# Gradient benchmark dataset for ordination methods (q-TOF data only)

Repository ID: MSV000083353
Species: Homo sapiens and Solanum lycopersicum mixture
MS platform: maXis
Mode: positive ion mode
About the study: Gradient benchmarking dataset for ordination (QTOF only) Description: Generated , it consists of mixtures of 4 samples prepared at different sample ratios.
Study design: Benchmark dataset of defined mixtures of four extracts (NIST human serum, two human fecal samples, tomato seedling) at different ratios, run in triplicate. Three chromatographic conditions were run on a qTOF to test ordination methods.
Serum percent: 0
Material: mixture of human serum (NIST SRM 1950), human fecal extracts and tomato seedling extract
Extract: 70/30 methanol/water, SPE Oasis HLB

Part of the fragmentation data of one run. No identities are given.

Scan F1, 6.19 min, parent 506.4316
#MZ|Abundance
104.107|100
132.102|27
105.110|6
133.101|2
503.364|1
184.075|1

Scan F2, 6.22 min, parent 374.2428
#MZ|Abundance
130.065|100
245.166|92
257.163|34
241.133|27
246.170|13
107.086|12
229.170|12
227.115|10
372.208|10
120.075|8

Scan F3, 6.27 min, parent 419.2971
#MZ|Abundance
417.262|100
357.242|61
317.246|32
359.254|26
177.094|26
137.057|17
401.266|16
351.183|15
355.222|14
341.245|14

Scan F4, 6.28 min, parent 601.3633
#MZ|Abundance
341.305|100
342.308|20
155.011|14
98.984|5
173.020|4
261.044|3
335.072|3
317.209|2
267.269|2
343.314|2

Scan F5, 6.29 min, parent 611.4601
#MZ|Abundance
317.208|100
318.209|17
320.255|17
353.217|2
161.129|1
609.349|1
165.094|1
493.238|1
567.284|1
319.215|1

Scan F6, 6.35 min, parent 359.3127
#MZ|Abundance
135.115|100
121.100|61
149.132|60
107.085|53
109.101|50
163.147|39
95.085|36
133.101|34
175.148|31
161.133|29

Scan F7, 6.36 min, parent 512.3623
#MZ|Abundance
236.092|100
494.326|94
341.284|67
177.128|60
149.132|54
184.074|54
323.272|52
154.050|52
136.039|45
147.116|44

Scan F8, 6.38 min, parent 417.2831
#MZ|Abundance
315.228|100
339.228|43
357.240|42
370.310|37
137.059|36
177.091|33
191.106|17
316.233|14
340.229|12
387.334|10

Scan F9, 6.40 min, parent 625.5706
#MZ|Abundance
623.030|100
622.028|97
624.033|20
540.005|18
541.008|10
477.990|9
295.263|8
558.016|7
475.992|5
393.971|5

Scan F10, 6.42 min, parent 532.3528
#MZ|Abundance
372.253|100
354.243|32
373.255|29
242.117|16
260.128|9
355.246|8
166.049|6
192.066|3
136.038|3
326.246|3

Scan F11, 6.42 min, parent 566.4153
#MZ|Abundance
165.091|100
427.358|13
166.093|12
205.121|6
428.359|4
177.091|3
191.107|3
358.287|3
151.076|3
146.061|2

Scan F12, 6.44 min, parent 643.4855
#MZ|Abundance
317.208|100
318.211|22
349.238|11
350.241|3
367.154|2
343.218|1
201.053|1
318.175|1
155.072|1
341.304|1

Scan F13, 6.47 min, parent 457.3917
#MZ|Abundance
165.095|100
189.165|100
439.354|85
144.079|77
149.134|64
173.131|60
123.115|59
199.147|53
354.315|50
203.174|45

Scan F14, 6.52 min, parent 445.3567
#MZ|Abundance
151.075|100
149.095|56
165.088|23
152.080|14
191.109|11
95.086|10
205.122|10
150.101|8
189.128|8
85.029|7

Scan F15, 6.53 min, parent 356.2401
#MZ|Abundance
135.044|100
131.050|20
136.047|19
185.094|11
161.060|9
103.054|7
95.086|7
215.107|6
175.078|6
187.072|5

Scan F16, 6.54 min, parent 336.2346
#MZ|Abundance
136.039|100
318.206|25
108.043|22
319.213|11
154.050|7
211.138|7
110.061|6
137.041|6
95.083|5
263.172|4

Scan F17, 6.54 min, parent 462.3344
#MZ|Abundance
338.184|100
198.129|60
406.248|47
266.189|44
211.137|44
270.124|36
210.129|25
279.199|23
339.189|23
278.190|20

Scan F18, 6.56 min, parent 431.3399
#MZ|Abundance
269.191|100
251.179|82
287.201|80
139.074|54
252.183|40
157.100|34
173.098|32
270.194|27
199.146|26
149.130|26

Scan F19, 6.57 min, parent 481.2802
#MZ|Abundance
165.092|100
203.105|30
155.008|23
149.093|21
159.112|20
203.172|20
184.079|20
153.101|17
205.118|17
219.134|17

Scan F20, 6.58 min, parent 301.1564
#MZ|Abundance
299.350|100
298.348|30
186.220|19
190.961|18
158.191|13
187.223|11
159.189|9
136.928|7
228.972|7
109.100|6

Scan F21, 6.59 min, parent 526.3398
#MZ|Abundance
341.304|100
342.307|22
155.011|14
354.299|12
173.021|11
98.983|8
267.270|4
88.040|4
343.310|3
421.272|2

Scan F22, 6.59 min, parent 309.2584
#MZ|Abundance
95.084|100
109.100|79
107.085|56
123.116|48
93.068|42
121.100|42
135.115|32
163.152|29
105.068|27
110.104|22

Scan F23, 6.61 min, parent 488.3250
#MZ|Abundance
370.237|100
352.226|97
166.048|81
388.246|77
153.042|39
192.065|22
389.252|20
217.194|20
148.039|19
371.237|19

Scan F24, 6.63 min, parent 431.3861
#MZ|Abundance
273.222|100
370.347|59
255.210|49
161.132|49
414.335|48
148.112|24
415.332|22
192.101|21
136.111|19
387.372|18

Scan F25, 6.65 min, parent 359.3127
#MZ|Abundance
135.116|100
149.132|85
121.100|71
107.085|69
109.101|56
95.085|47
163.147|39
147.116|35
133.101|32
189.163|29

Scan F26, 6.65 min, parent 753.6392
#MZ|Abundance
359.294|100
360.297|27
341.283|18
323.273|12
195.138|12
149.132|11
249.185|10
263.200|9
163.148|8
177.163|8

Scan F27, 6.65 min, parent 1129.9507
#MZ|Abundance
359.294|100
360.297|25
341.283|14
323.273|5
342.287|4
195.138|3
263.200|3
361.300|3
249.185|3
209.154|3

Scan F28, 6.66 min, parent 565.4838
#MZ|Abundance
359.293|100
149.132|35
163.147|27
195.137|27
360.297|24
323.273|22
135.116|21
341.284|19
249.184|19
209.153|18

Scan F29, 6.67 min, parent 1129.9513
#MZ|Abundance
359.294|100
360.297|25
341.284|15
323.273|5
195.138|4
342.287|4
249.185|3
263.201|3
209.153|3
149.132|3

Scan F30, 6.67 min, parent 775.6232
#MZ|Abundance
399.287|100
400.291|30
359.293|11
401.295|4
433.262|4
360.296|3
415.256|2
755.521|2
149.133|2
434.267|2
